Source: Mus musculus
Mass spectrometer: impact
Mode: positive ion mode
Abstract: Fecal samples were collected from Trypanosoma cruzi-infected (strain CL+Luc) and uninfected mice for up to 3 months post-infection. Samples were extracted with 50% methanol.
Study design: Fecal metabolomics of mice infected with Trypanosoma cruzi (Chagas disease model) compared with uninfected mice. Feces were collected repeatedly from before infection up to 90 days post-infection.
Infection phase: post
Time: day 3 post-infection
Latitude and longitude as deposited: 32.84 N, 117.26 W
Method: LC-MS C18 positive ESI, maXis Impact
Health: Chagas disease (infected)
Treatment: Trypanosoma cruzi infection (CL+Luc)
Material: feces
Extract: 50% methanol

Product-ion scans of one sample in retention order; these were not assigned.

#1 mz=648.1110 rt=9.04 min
Vs (> 60 %) | 645.0894	175.1369	133.0896	117.0948	99.0853
S (25–60 %) | 563.3827	505.3344	447.2944	89.0647	87.0503

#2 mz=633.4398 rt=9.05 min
Vs (> 60 %) | 630.4160	630.0807	175.1364	117.0957
S (25–60 %) | 630.7493	505.3377	447.2928	389.2532	133.0898	115.0797

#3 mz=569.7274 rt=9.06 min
Vs (> 60 %) | 505.3375	447.2955	389.2527
S (25–60 %) | 449.2723	331.2097	313.2031	233.1786	175.1362	115.0794	87.0506

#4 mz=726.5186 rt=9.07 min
Vs (> 60 %) | 563.3774	447.2933	389.2537	175.1374	117.0956
S (25–60 %) | 679.4621	621.4167	505.3350	233.1770	115.0800

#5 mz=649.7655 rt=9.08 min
Vs (> 60 %) | 649.7635
M (5–25 %) | 625.3765	563.3763	505.3367	447.2909	389.2534	313.2000	175.1368	133.0903	117.0958

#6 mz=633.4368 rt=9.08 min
Vs (> 60 %) | 117.0958	87.0491
S (25–60 %) | 631.9075	630.4091	621.4174	563.3821	505.3363	447.2835	389.2488	175.1341

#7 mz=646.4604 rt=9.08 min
Vs (> 60 %) | 563.3770	505.3353	447.2933	389.2489	175.1358	133.0904	117.0952
S (25–60 %) | 644.4199	644.0817	621.4220

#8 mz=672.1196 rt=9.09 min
Vs (> 60 %) | 669.9319	669.4299
S (25–60 %) | 670.4403	669.7623	669.1001	650.0968	175.1368	133.0912	117.0958
M (5–25 %) | 649.7603

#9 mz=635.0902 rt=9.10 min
Vs (> 60 %) | 635.0891
M (5–25 %) | 632.4039	621.4148	563.3771	505.3329	447.2917	389.2504	331.2090	175.1381	117.0954

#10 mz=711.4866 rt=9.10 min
Vs (> 60 %) | 708.4647	133.0910	117.0955
S (25–60 %) | 708.7960	708.1356	177.1170	175.1367	157.1267	115.0797
M (5–25 %) | 391.2301

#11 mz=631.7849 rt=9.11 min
Vs (> 60 %) | 563.3734	505.3317	447.2913	389.2502	175.1366	133.0907	117.0950
S (25–60 %) | 630.0811	621.4094	87.0494

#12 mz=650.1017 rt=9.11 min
Vs (> 60 %) | 650.0992
M (5–25 %) | 621.4191	563.3781	505.3349	447.2952	393.2093	389.2531	175.1382	133.0898	117.0957

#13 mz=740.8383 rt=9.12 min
Vs (> 60 %) | 737.4899	175.1357	117.0950
S (25–60 %) | 683.1305	438.2901	233.1789	177.1166	133.0899	89.0641	87.0495

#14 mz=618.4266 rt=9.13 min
Vs (> 60 %) | 505.3334	389.2559	117.0955
S (25–60 %) | 615.4054	537.3227	447.2948	175.1367	133.0908	89.0651	87.0482

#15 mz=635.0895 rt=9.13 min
Vs (> 60 %) | 635.0895
M (5–25 %) | 621.4164	563.3796	505.3401	447.2924	389.2484	349.1858	233.1772	175.1355	117.0954

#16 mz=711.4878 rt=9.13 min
Vs (> 60 %) | 175.1387	133.0909	117.0956
S (25–60 %) | 708.4601	708.1348	233.1797	157.1262	144.0817	115.0798	99.0858

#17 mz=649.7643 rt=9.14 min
Vs (> 60 %) | 649.7657
M (5–25 %) | 625.3807	563.3751	505.3409	447.2957	411.2492	389.2533	175.1375	133.0909	117.0953

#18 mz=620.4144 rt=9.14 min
Vs (> 60 %) | 620.4132
M (5–25 %) | 595.3661	563.3795	505.3341	447.2965	389.2494	363.2002	175.1378	133.0919	117.0951

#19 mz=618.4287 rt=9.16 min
Vs (> 60 %) | 505.3347	447.2919	389.2533	175.1380	117.0962
S (25–60 %) | 615.4105	563.3782	421.2434	233.1791	133.0902

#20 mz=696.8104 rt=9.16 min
Vs (> 60 %) | 133.0899	117.0952
S (25–60 %) | 693.7867	693.4574	505.3301	177.1159	175.1380	115.0794	99.0848	89.0651

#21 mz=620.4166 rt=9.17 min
Vs (> 60 %) | 620.4138
M (5–25 %) | 595.3676	563.3779	505.3359	447.2960	389.2527	363.2003	313.2017	117.0963	99.0852

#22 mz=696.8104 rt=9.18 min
Vs (> 60 %) | 447.2920	389.2520	177.1165	175.1360	157.1271	133.0902	117.0960
S (25–60 %) | 621.4159	144.0821	115.0812

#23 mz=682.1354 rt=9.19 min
Vs (> 60 %) | 679.4501	679.1144	678.7787	505.3345	233.1771	177.1167	175.1368	133.0902	117.0965	115.0790

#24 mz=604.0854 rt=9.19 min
Vs (> 60 %) | 505.3360	447.2948	389.2511	117.0961
S (25–60 %) | 601.0675	563.3836	551.3427	313.2019	175.1356	133.0912

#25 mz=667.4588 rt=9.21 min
Vs (> 60 %) | 664.7737	664.4397	664.1006	175.1375	133.0889	117.0951	87.0495
S (25–60 %) | 505.3340	447.2936	89.0652

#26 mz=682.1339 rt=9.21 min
Vs (> 60 %) | 175.1362	117.0957
S (25–60 %) | 679.4473	679.1144	563.3817	447.2926	157.1274	133.0897	115.0808	99.0850

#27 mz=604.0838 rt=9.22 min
Vs (> 60 %) | 563.3776	505.3358	447.2955	389.2525	117.0965
S (25–60 %) | 490.3218	435.2556	313.1998	175.1360	157.1243

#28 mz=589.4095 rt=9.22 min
Vs (> 60 %) | 587.8788	505.3362	447.2916	389.2515	313.2003	175.1371	117.0964
S (25–60 %) | 586.3927	563.3762	449.2792

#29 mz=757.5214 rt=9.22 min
Vs (> 60 %) | 757.5200
M (5–25 %) | 679.4621	621.4153	563.3790	505.3351	447.2944	389.2523	233.1776	175.1364	117.0953

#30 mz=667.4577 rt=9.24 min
Vs (> 60 %) | 175.1363	133.0897	117.0949	87.0496
S (25–60 %) | 664.4388	664.0981	447.2910	389.2503	233.1771	99.0853

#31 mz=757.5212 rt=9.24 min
Vs (> 60 %) | 757.5206
M (5–25 %) | 737.5001	679.4589	621.4147	563.3771	505.3359	447.2938	389.2527	175.1366	117.0953

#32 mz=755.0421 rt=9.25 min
Vs (> 60 %) | 505.3352	447.2947	175.1366	117.0960
S (25–60 %) | 679.4617	621.4201	563.3752	389.2539	233.1776	157.1262

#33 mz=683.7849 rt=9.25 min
Vs (> 60 %) | 683.7845
M (5–25 %) | 621.4179	563.3760	505.3335	447.2905	433.2637	389.2493	175.1365	133.0905	117.0959

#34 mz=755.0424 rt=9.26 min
Vs (> 60 %) | 505.3358	447.2940	389.2525	175.1365	117.0957
S (25–60 %) | 679.4624	621.4169	563.3766	233.1778	99.0847

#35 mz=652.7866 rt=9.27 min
Vs (> 60 %) | 649.7649	505.3326	175.1372	133.0899	117.0956
S (25–60 %) | 649.4271	447.2883	389.2495	157.1264	115.0802

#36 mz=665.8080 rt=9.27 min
Vs (> 60 %) | 664.1010	663.7676	663.4316	505.3397	447.2938	175.1360	117.0955
S (25–60 %) | 621.4179	563.3758	389.2527

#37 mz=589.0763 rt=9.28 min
Vs (> 60 %) | 586.0472	585.7158	505.3326	447.2941	117.0959
S (25–60 %) | 586.3864	389.2546	313.2004	157.1271	99.0861

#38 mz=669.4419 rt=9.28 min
Vs (> 60 %) | 669.4445
M (5–25 %) | 563.3759	505.3302	447.2933	393.2130	389.2504	313.2016	175.1368	133.0899	117.0960

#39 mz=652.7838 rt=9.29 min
Vs (> 60 %) | 505.3310	447.2927	389.2502	117.0952
S (25–60 %) | 649.7593	621.4200	563.3716	175.1361	133.0909	115.0805

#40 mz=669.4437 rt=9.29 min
Vs (> 60 %) | 669.4453
M (5–25 %) | 621.4163	563.3769	505.3326	447.2943	393.2105	389.2523	175.1359	133.0901	117.0956

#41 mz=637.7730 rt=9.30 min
Vs (> 60 %) | 635.6600	635.4166	175.1383	117.0961
S (25–60 %) | 635.9161	635.0878	634.7506	621.4191	563.3781	389.2527

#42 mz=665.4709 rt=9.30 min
Vs (> 60 %) | 663.7676	663.4329
S (25–60 %) | 505.3353	447.2976	389.2527	175.1371	117.0957
M (5–25 %) | 621.4172	563.3786	393.2131

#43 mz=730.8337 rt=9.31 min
Vs (> 60 %) | 728.4901	727.4782	175.1362	117.0955
S (25–60 %) | 729.0040	728.1478	727.8131	177.1155	157.1257	133.0902

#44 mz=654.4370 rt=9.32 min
Vs (> 60 %) | 654.4373
M (5–25 %) | 621.4227	563.3750	505.3343	447.2921	389.2510	349.1856	175.1369	117.0949	115.0803

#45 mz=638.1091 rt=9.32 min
Vs (> 60 %) | 635.9154	635.6600	635.4124	505.3372	447.2932	389.2528	117.0957
S (25–60 %) | 621.4220	563.3734	175.1360

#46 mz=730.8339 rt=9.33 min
Vs (> 60 %) | 729.0009	728.4930	727.4773	727.1418	175.1367	133.0910	117.0965
S (25–60 %) | 727.8107	233.1783	157.1264

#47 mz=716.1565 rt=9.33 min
Vs (> 60 %) | 713.4711	713.1400	175.1360	133.0901	117.0954
S (25–60 %) | 712.8011	177.1162	157.1261	99.0861	89.0650

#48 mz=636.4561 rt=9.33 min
Vs (> 60 %) | 505.3354	447.2945	389.2522	175.1374	117.0954
S (25–60 %) | 634.7518	634.4140	634.0788	563.3784	483.3077

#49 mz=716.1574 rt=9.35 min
Vs (> 60 %) | 175.1364	157.1258	133.0902	117.0950
S (25–60 %) | 713.4686	713.1323	712.8066	177.1153	115.0803	87.0499

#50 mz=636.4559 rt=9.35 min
Vs (> 60 %) | 634.4165	634.0831	447.2929	175.1368	117.0955
S (25–60 %) | 634.7482	563.3796	505.3362	389.2531	133.0899

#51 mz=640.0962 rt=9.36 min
Vs (> 60 %) | 640.0947
M (5–25 %) | 637.4292	595.3649	563.3774	505.3355	447.2949	389.2510	305.1615	175.1370	117.0962

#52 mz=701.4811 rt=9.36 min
Vs (> 60 %) | 698.9552	698.4539
S (25–60 %) | 699.4573	117.0953
M (5–25 %) | 699.1312	698.8000	698.1274	177.1158	175.1361	133.0904

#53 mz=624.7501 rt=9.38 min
Vs (> 60 %) | 624.7515
M (5–25 %) | 622.0265	621.4210	563.3764	505.3359	447.2929	389.2522	175.1370	133.0909	117.0958

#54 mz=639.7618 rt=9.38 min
Vs (> 60 %) | 639.7587
M (5–25 %) | 637.6843	637.4356	621.4177	563.3776	505.3360	447.2946	389.2526	175.1358	117.0960

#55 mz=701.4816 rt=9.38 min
Vs (> 60 %) | 698.9553	698.4539
S (25–60 %) | 699.4573	117.0957
M (5–25 %) | 698.1299	177.1172	175.1362	157.1263	133.0906	99.0852

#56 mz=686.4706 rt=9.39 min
Vs (> 60 %) | 683.7878	683.4524
S (25–60 %) | 684.9647	684.4543	684.1198	405.2485	175.1363	133.0909	117.0957	99.0856

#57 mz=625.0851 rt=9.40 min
Vs (> 60 %) | 625.0844
M (5–25 %) | 622.0278	621.4166	609.3843	563.3766	505.3365	447.2964	389.2538	313.2016	117.0964

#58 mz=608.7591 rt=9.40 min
Vs (> 60 %) | 563.3759	505.3363	447.2945	389.2540	175.1380	117.0947
S (25–60 %) | 410.2562	391.2314	331.2135	233.1803

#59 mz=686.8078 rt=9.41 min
Vs (> 60 %) | 683.7878	117.0957
S (25–60 %) | 685.2104	684.9611	684.4575	684.1229	683.4484	175.1360	133.0902	99.0855

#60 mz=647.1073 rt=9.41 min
Vs (> 60 %) | 644.4276	625.4117	625.0883	624.7501	505.3401	447.2965	389.2524	175.1375	157.1265	117.0953

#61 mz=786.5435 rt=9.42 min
Vs (> 60 %) | 786.5427
M (5–25 %) | 679.4623	621.4161	563.3770	505.3360	447.2953	389.2531	233.1773	175.1376	117.0959

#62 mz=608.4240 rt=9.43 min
Vs (> 60 %) | 505.3371	447.2939	389.2534	117.0951
S (25–60 %) | 605.4009	565.3608	563.3760	391.2330	313.1981	175.1370

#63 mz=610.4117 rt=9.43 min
Vs (> 60 %) | 610.4086
M (5–25 %) | 563.3750	505.3339	447.2958	389.2520	117.0959
W (≤ 5 %) | 449.2726	410.2608	175.1367	133.0906

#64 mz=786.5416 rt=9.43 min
Vs (> 60 %) | 786.5428
M (5–25 %) | 679.4603	621.4185	563.3782	505.3355	447.2952	389.2536	186.1273	175.1374	117.0961

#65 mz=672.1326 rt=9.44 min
Vs (> 60 %) | 669.4391	669.1109	668.7764	175.1373	117.0957
S (25–60 %) | 447.2878	389.2538	157.1257	133.0908	89.0655

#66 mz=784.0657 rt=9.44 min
Vs (> 60 %) | 781.5192	781.1842	780.8489
S (25–60 %) | 781.8548	563.3751	505.3363	447.2955	389.2522	175.1370	117.0958

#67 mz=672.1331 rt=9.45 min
Vs (> 60 %) | 669.4385	669.1130	175.1372	117.0964
S (25–60 %) | 505.3341	447.2897	133.0902	115.0805	99.0849	89.0649

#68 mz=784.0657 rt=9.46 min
Vs (> 60 %) | 781.5173	781.1848	780.8505
S (25–60 %) | 781.8570	621.4192	563.3796	505.3365	447.2960	175.1370	117.0958

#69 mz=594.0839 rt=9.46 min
Vs (> 60 %) | 505.3360	447.2938	389.2538	117.0952
S (25–60 %) | 591.6365	591.3821	563.3775	521.3322	405.2506	175.1366

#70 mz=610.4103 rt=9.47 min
Vs (> 60 %) | 610.4103
M (5–25 %) | 563.3772	505.3361	497.3228	449.2728	447.2932	389.2546	313.1991	175.1371	117.0954

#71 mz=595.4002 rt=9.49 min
Vs (> 60 %) | 595.4004
M (5–25 %) | 563.3752	505.3352	447.2954	389.2531	175.1364	117.0955
W (≤ 5 %) | 521.3290	388.2478	331.2109

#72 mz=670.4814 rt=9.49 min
Vs (> 60 %) | 668.7751	668.4413	668.1052	563.3747	505.3287	447.2880	389.2525	175.1360	117.0967
S (25–60 %) | 621.4202

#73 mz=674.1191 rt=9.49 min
Vs (> 60 %) | 674.1186
M (5–25 %) | 621.4187	563.3742	505.3288	447.2926	418.2558	389.2524	349.1844	175.1369	117.0955

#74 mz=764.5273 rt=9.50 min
Vs (> 60 %) | 764.5303
M (5–25 %) | 679.4609	496.3325	467.3118	447.2937	438.2911	409.2677	389.2533	175.1369	117.0956

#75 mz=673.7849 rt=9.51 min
Vs (> 60 %) | 673.7839
M (5–25 %) | 621.4194	563.3709	505.3321	476.3011	447.2898	389.2472	175.1367	117.0949
W (≤ 5 %) | 133.0901

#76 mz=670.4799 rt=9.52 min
Vs (> 60 %) | 668.7717	668.4376	668.1019
S (25–60 %) | 621.4218	563.3719	505.3337	447.2901	389.2476	175.1368	117.0960

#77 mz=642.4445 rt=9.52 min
Vs (> 60 %) | 639.4194
S (25–60 %) | 640.4187	640.1025	639.7574	639.1647	447.2956	389.2529	175.1376	117.0960
M (5–25 %) | 133.0904

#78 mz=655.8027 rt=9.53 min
Vs (> 60 %) | 654.1002	653.7624	653.4257	563.3774	505.3360	447.2949	389.2509	175.1362	117.0949
S (25–60 %) | 621.4171

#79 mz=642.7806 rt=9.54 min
Vs (> 60 %) | 563.3790	505.3350	447.2943	389.2531	175.1374	117.0955
S (25–60 %) | 640.4168	639.7572	639.4208	621.4202

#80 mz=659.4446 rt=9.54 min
Vs (> 60 %) | 659.4429
M (5–25 %) | 653.4133	621.4158	563.3786	505.3348	454.2853	447.2923	389.2536	175.1374	117.0957

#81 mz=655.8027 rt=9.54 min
Vs (> 60 %) | 654.1011	653.7632	653.4258
S (25–60 %) | 621.4227	563.3809	505.3357	447.2952	389.2571	175.1369	117.0956

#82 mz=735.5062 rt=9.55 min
Vs (> 60 %) | 732.4882	732.1492	175.1373	133.0898	117.0961
S (25–60 %) | 731.8149	177.1167	157.1270	115.0790	99.0854

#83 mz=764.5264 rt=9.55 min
Vs (> 60 %) | 764.5302
M (5–25 %) | 761.4977	737.5033	679.4619	467.3121	447.2945	438.2915	409.2712	389.2506	175.1366

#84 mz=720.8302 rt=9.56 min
Vs (> 60 %) | 717.8133	717.4762	175.1375	133.0908	117.0956	87.0503
S (25–60 %) | 177.1171	157.1264	115.0797	99.0860

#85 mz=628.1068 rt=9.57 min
Vs (> 60 %) | 626.4253	625.0848	624.7488	563.3788	505.3365	447.2961	389.2561	175.1378	117.0957
S (25–60 %) | 621.4203

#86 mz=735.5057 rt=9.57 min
Vs (> 60 %) | 732.4863	732.1492	731.8171	117.0956
S (25–60 %) | 505.3372	447.2929	175.1370	157.1265	133.0913	99.0862

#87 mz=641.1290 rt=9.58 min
Vs (> 60 %) | 639.4214	639.0873	638.7534	505.3402	447.2969	389.2532
S (25–60 %) | 621.4206	563.3768	175.1368	117.0959

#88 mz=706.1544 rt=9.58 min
Vs (> 60 %) | 703.4699	703.1356	702.7979	175.1369	133.0904	117.0964
S (25–60 %) | 703.8044	177.1176	157.1265	115.0802

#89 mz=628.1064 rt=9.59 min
Vs (> 60 %) | 505.3373	447.2932	389.2523	117.0958
S (25–60 %) | 624.7539	623.3972	621.4217	563.3743	175.1367	115.0798

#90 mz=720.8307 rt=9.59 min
Vs (> 60 %) | 717.8078	717.4731	447.2955	175.1372	157.1257	133.0906	117.0954
S (25–60 %) | 563.3745	505.3351	87.0493

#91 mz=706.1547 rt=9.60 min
Vs (> 60 %) | 703.4678	703.1345	702.7983	175.1372	133.0905	117.0957
S (25–60 %) | 177.1172	157.1262	115.0796	99.0865

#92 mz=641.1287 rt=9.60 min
Vs (> 60 %) | 639.4229	639.0888	638.7537
S (25–60 %) | 621.4238	505.3358	447.2931	389.2544	117.0961
M (5–25 %) | 563.3777	175.1361

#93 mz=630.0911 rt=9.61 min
Vs (> 60 %) | 630.0911
M (5–25 %) | 628.1602	621.4183	563.3802	505.3381	447.2961	389.2535	333.1915	175.1371	117.0951

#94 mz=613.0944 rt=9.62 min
Vs (> 60 %) | 563.3779	505.3357	447.2949	389.2522	117.0959
S (25–60 %) | 611.3925	579.3731	475.3054	446.2863	175.1367

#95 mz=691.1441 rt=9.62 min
Vs (> 60 %) | 688.4592	688.1225
S (25–60 %) | 688.7944	505.3318	233.1784	175.1374	157.1267	133.0902	117.0961	99.0849

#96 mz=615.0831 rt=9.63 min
Vs (> 60 %) | 615.0825
M (5–25 %) | 563.3779	505.3339	447.2955	389.2543	117.0957
W (≤ 5 %) | 521.3284	417.2662	405.2478	175.1372

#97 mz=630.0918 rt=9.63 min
Vs (> 60 %) | 630.0912
M (5–25 %) | 623.4001	621.4169	563.3780	505.3382	449.2745	447.2941	439.2818	389.2530	117.0956

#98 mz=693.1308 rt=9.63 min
Vs (> 60 %) | 693.1312
M (5–25 %) | 691.4750	690.9777	690.4700	447.2890	175.1367	133.0901	117.0956
W (≤ 5 %) | 563.3779	505.3313

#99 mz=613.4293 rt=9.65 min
Vs (> 60 %) | 563.3794	505.3378	447.2950	389.2539	117.0953
S (25–60 %) | 579.3771	463.2896	405.2478	175.1365	115.0796

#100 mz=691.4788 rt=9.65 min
Vs (> 60 %) | 688.4576	505.3338	447.2906	175.1360	133.0900	117.0954
S (25–60 %) | 688.1190	679.4624	563.3796	157.1262
